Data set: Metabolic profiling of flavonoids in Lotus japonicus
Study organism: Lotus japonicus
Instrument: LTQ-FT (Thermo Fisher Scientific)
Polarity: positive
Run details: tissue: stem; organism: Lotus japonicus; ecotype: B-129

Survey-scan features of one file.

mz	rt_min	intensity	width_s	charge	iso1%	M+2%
249.2059	11.70	2.7e4	5	-	-	-
1140.6024	11.74	4.9e4	10	1	58	-
380.0312	11.74	4.1e4	3	-	-	-
271.1896	11.77	6.6e4	3	-	-	-
249.2058	11.79	3.4e4	6	-	-	-
1139.5998	11.85	6.7e4	4	-	-	-
249.2056	11.86	3.0e4	4	-	-	-
322.1052	11.93	4.2e4	3	-	-	-
249.2058	11.93	2.4e4	5	-	-	-
266.2324	11.95	1.8e4	4	-	-	-
379.0381	12.01	2.9e4	3	-	-	-
376.0379	12.01	3.4e4	9	1	17	-
1141.6074	12.02	2.1e4	2	-	-	-
249.2058	12.03	2.8e4	4	-	-	-
810.3937	12.12	2.6e4	4	-	-	-
376.0378	12.14	3.5e4	5	-	-	-
1140.6061	12.16	4.4e4	3	-	-	-
1140.6542	12.18	9.0e4	96	-	-	-
249.2059	12.18	2.8e4	8	-	-	-
609.2680	12.19	1.0e5	3	-	-	-
376.0379	12.23	3.6e4	9	1	23	92
1141.6572	12.25	3.5e4	91	-	-	-
380.0318	12.26	3.4e4	3	-	-	-
322.1033	12.27	8.3e4	4	-	-	-
1125.6150	12.27	7.1e4	3	-	-	-
512.1470	12.27	2.1e4	3	-	-	-
378.0347	12.29	2.8e4	4	-	-	-
266.2324	12.31	2.3e4	8	-	-	-
249.2058	12.33	2.6e4	6	-	-	-
266.2323	12.37	2.2e4	4	-	-	-
1125.6474	12.38	6.5e4	5	-	-	-
376.0378	12.39	3.2e4	6	1	17	-
561.8392	12.39	2.7e4	30	-	-	-
322.1085	12.40	3.7e4	3	-	-	-
1140.6072	12.41	5.3e4	3	-	-	-
249.2059	12.45	2.7e4	8	-	-	-
266.2323	12.47	1.7e4	3	-	-	-
376.0380	12.50	3.5e4	6	-	-	-
249.2058	12.51	2.7e4	4	-	-	-
266.2324	12.53	1.9e4	4	-	-	-
811.9177	12.55	1.6e4	9	-	-	-
1140.6099	12.57	6.6e4	7	-	-	-
287.1602	12.57	2.6e4	2	-	-	-
249.2058	12.58	2.6e4	4	-	-	-
271.1866	12.60	5.8e4	3	-	-	-
609.2643	12.62	7.1e4	4	-	-	-
317.0953	12.62	2.1e4	7	-	-	-
266.2324	12.64	2.0e4	8	-	-	-
811.3861	12.66	6.1e4	3	-	-	-
378.0348	12.67	3.6e4	6	-	-	-
322.1065	12.67	3.5e4	7	-	-	-
561.8395	12.67	2.4e4	23	1	27	-
249.2057	12.67	2.3e4	3	-	-	-
317.0954	12.69	2.6e4	8	-	-	-
480.1135	12.70	1.8e4	11	-	-	-
322.1064	12.72	3.9e4	4	-	-	-
249.2058	12.73	2.5e4	6	-	-	-
333.0598	12.76	5.1e4	5	-	-	-
609.2675	12.77	9.7e4	4	-	-	-
376.0379	12.80	4.0e4	24	-	-	-
1140.6126	12.82	7.0e4	4	-	-	-
380.0342	12.82	5.4e4	3	-	-	-
266.2324	12.83	2.2e4	10	-	-	-
609.2685	12.87	9.9e4	3	-	-	-
810.3897	12.87	2.4e4	3	-	-	-
249.2059	12.94	3.0e4	15	-	-	-
378.0349	12.98	3.9e4	19	-	-	-
231.1338	12.98	2.6e4	6	-	-	-
461.2603	12.98	2.0e4	8	-	-	-
840.4098	13.01	4.4e4	16	-	-	-
839.4065	13.05	9.9e4	15	-	-	-
1232.7892	13.06	2.8e4	11	1	74	-
376.0379	13.12	5.2e4	14	-	-	-
378.0349	13.12	4.8e4	9	-	-	-
344.1536	13.13	2.6e4	2	-	-	-
249.2058	13.14	2.0e4	10	1	29	-
321.0373	13.20	2.5e4	5	-	-	-
378.0348	13.20	5.5e4	11	-	-	-
380.0320	13.25	2.0e4	27	-	-	-
249.2059	13.26	2.2e4	6	-	-	-
1139.6086	13.27	4.6e4	3	-	-	-
360.1511	13.27	3.5e4	3	-	-	-
1139.5712	13.29	5.7e4	3	-	-	-
611.2885	13.29	1.6e4	9	-	-	-
226.0127	13.37	6.5e4	3	-	-	-
610.2703	13.37	5.8e4	3	-	-	-
335.0305	13.37	2.7e4	3	-	-	-
818.9816	13.39	2.1e4	31	-	-	-
816.9842	13.41	4.0e4	32	-	-	-
483.0654	13.42	4.0e4	38	-	-	-
249.2058	13.42	2.1e4	6	-	-	-
814.9868	13.44	3.8e4	31	-	-	-
378.0348	13.45	5.7e4	8	-	-	-
561.8392	13.45	2.3e4	39	1	23	-
380.0319	13.45	2.1e4	8	-	-	-
812.9898	13.45	1.8e4	15	-	-	-
397.0852	13.45	1.7e4	11	-	-	-
319.0636	13.48	2.2e4	4	-	-	-
376.0378	13.48	6.4e4	20	-	-	-
374.0391	13.49	2.1e4	3	-	-	-
